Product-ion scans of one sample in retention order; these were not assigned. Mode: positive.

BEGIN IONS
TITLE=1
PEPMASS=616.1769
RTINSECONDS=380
455.9909 1
475.9936 2
477.9900 1
498.1487 1
540.0056 4
543.1468 1
555.1629 3
557.1645 33
558.0161 1
558.1674 12
559.1691 2
572.1478 2
614.1799 9
616.1776 100
END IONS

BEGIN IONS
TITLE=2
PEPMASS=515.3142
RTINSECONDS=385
86.0982 6
104.1075 47
105.1114 3
146.9813 19
184.0724 4
313.2732 25
314.2758 4
415.2233 3
449.1984 2
459.2486 100
460.2515 15
478.3308 9
485.7769 3
515.3140 4
END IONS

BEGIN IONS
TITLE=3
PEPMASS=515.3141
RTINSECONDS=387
86.0968 4
104.1077 37
105.1090 2
146.9820 23
184.0722 2
240.0969 2
313.2734 29
314.2769 4
459.1683 2
459.2477 100
460.2522 16
478.3295 2
485.7785 2
515.3140 2
END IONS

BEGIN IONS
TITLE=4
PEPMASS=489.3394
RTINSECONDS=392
124.9991 4
184.0720 4
246.9938 3
314.2757 5
401.1731 4
419.1788 17
420.1742 3
437.1852 10
438.1909 3
451.2170 3
489.3379 100
END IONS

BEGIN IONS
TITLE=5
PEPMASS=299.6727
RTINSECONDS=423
104.1080 51
112.9916 24
124.9998 20
131.0012 21
136.9313 26
149.0108 34
154.9403 18
172.9505 15
180.9570 27
184.0742 100
190.9576 15
198.9680 20
216.9780 29
228.9766 20
END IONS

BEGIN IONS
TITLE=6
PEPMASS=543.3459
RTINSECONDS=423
86.0985 6
104.1077 38
105.1103 2
146.9817 15
184.0748 2
240.0981 2
341.3045 20
342.3085 2
443.2548 3
487.2795 100
488.2842 15
506.3527 3
513.8132 2
543.3427 2
END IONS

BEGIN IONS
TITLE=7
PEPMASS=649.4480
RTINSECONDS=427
184.0735 11
633.1757 1
647.2021 2
647.7004 1
649.4510 100
END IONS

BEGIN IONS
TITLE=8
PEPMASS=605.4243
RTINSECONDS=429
104.1073 4
155.0113 2
184.0724 10
264.2717 4
341.3013 2
371.2620 2
448.2643 2
487.2821 3
546.3583 2
605.4243 100
END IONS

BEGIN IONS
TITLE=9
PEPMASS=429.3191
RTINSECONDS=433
85.0297 13
147.1190 4
184.0750 5
426.3536 4
427.3634 5
429.3197 100
END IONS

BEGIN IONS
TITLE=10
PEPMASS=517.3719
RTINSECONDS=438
184.0730 4
342.3034 5
380.7737 4
449.1948 5
517.3718 100
END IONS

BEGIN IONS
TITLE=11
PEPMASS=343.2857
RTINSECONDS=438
85.1018 4
86.0982 12
124.9993 12
184.0731 48
185.0778 4
240.2676 11
264.2677 34
265.2734 6
283.2626 100
284.2675 19
298.2575 6
341.2634 21
END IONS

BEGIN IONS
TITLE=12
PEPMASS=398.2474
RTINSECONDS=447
163.0157 5
180.9560 4
184.0721 13
216.9785 3
256.0057 3
264.2677 3
311.1949 10
319.1755 3
329.2003 5
337.2041 22
338.2114 4
355.2080 4
396.2352 8
398.2460 100
END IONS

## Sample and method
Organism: Mus musculus
Acquired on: impact
Preparation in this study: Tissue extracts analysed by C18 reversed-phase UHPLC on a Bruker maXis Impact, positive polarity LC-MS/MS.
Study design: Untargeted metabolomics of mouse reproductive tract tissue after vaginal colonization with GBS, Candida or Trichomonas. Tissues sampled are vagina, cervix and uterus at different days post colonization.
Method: C18 RP-UHPLC positive maXis Impact
Material: cervix
Repository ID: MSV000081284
